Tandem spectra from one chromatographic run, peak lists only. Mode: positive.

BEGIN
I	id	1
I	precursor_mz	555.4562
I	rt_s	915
'215.0850': 13
'259.0676': 32
'298.3564': 100
'310.2074': 17
'327.1103': 31
'328.2109': 16
'361.2182': 31
'376.1667': 16
'385.6899': 26
'435.3047': 29
'482.7094': 16
'494.4062': 19
'509.3710': 30
'511.2155': 86
'536.2395': 38
'536.4796': 27
'537.3287': 60
'553.4000': 15
END

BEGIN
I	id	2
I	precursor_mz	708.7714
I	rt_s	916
'552.2332': 4
'607.3240': 35
'608.3397': 21
'609.3420': 3
'663.3751': 100
'663.7053': 2
'664.3816': 30
END

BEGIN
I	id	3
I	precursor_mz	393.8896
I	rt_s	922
'134.0987': 32
'199.0920': 10
'211.0851': 13
'241.1539': 5
'251.0947': 12
'252.0375': 5
'265.1688': 6
'267.1337': 23
'268.1350': 100
'269.1029': 37
'283.2314': 7
'297.1144': 5
'308.1961': 5
'309.1771': 5
'322.2372': 16
'323.2377': 18
'324.1721': 7
'335.2608': 16
END

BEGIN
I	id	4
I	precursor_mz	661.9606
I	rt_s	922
'405.1990': 38
'406.1383': 10
'489.3485': 100
'490.3315': 30
'491.4037': 4
'495.2399': 8
'551.2889': 7
'607.3000': 5
END

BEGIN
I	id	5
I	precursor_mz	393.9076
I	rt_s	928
'134.1140': 30
'199.1301': 13
'211.0926': 10
'213.1363': 7
'227.0500': 7
'251.1372': 14
'252.1908': 6
'253.1074': 5
'267.1597': 28
'268.1379': 100
'269.1597': 49
'270.2234': 7
'283.1268': 7
'322.2303': 10
'323.2414': 21
'335.2272': 17
'336.2593': 6
'375.2186': 8
END

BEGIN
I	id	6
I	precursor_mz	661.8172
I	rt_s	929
'236.0134': 2
'403.2133': 3
'405.1737': 42
'406.1986': 8
'467.4006': 4
'489.3417': 100
'490.3483': 29
'491.3752': 6
'495.2383': 18
'511.3486': 2
'551.2535': 13
'607.2932': 5
'642.4707': 11
'643.3282': 3
END

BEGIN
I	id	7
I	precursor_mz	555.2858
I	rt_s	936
'282.1999': 32
'298.2685': 100
'298.9579': 15
'299.3187': 18
'313.1650': 27
'347.1181': 23
'398.1468': 12
'405.1646': 11
'467.1799': 20
'471.2484': 11
'472.0214': 16
'493.3430': 19
'511.2406': 43
'534.5674': 10
'535.4277': 11
'536.4132': 30
'537.3468': 15
'540.2098': 12
END

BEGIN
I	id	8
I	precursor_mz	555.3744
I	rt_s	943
'213.0180': 11
'298.2720': 100
'299.2570': 22
'300.2227': 16
'327.1704': 17
'364.9907': 12
'401.2396': 16
'423.2010': 11
'473.5012': 16
'493.2916': 17
'509.1767': 11
'511.2102': 48
'513.1700': 16
'515.1156': 14
'535.2866': 14
'536.3636': 39
'536.5236': 21
'537.3573': 17
END

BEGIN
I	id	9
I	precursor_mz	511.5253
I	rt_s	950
'264.2095': 26
'283.1861': 63
'284.2164': 19
'312.2722': 17
'327.1298': 38
'343.0222': 23
'371.0582': 17
'379.2800': 20
'387.1774': 25
'413.2241': 20
'465.1001': 29
'465.7777': 23
'467.2776': 100
'468.1556': 29
'493.2762': 40
'494.3070': 26
'495.2224': 66
'509.4702': 19
END

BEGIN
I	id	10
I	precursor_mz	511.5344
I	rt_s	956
'271.3173': 51
'283.1155': 100
'284.2436': 33
'303.0140': 37
'327.1601': 52
'343.0905': 80
'343.7388': 32
'423.0849': 21
'444.2293': 24
'449.2997': 34
'452.4297': 33
'465.3177': 40
'466.1070': 25
'467.1492': 91
'492.5290': 57
'493.3062': 60
'495.1832': 40
'509.4842': 22
END

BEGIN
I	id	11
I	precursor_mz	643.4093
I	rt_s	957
'339.2238': 34
'371.2270': 84
'372.1369': 30
'405.1003': 32
'415.3288': 32
'427.2143': 27
'441.2178': 29
'473.1955': 100
'474.1815': 68
'475.2042': 69
'493.2669': 27
'511.2094': 25
'555.3253': 46
'556.2852': 37
'581.1988': 27
'599.2198': 87
'626.3660': 27
'641.4493': 63
END

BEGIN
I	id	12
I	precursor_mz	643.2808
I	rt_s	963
'284.2342': 16
'427.2157': 13
'467.2621': 15
'471.0858': 15
'473.1797': 100
'474.1414': 42
'475.1724': 82
'476.2901': 24
'537.1689': 23
'555.2587': 27
'556.2308': 37
'557.1978': 15
'599.2577': 98
'600.4136': 14
'624.2776': 19
'625.4758': 21
'626.2913': 22
'641.3926': 43
END

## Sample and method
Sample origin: Fungi
Mass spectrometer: amaZon X
Preparation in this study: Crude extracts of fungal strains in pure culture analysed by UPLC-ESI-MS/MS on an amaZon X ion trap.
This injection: method: UPLC-ESI-MS/MS, amaZon X; setting: root endosphere isolate; material: crude extract of pure fungal culture
Project: Metabolomics-based chemotaxonomy of root endophytic fungi - UPLC-ESI-MS/MS dataset
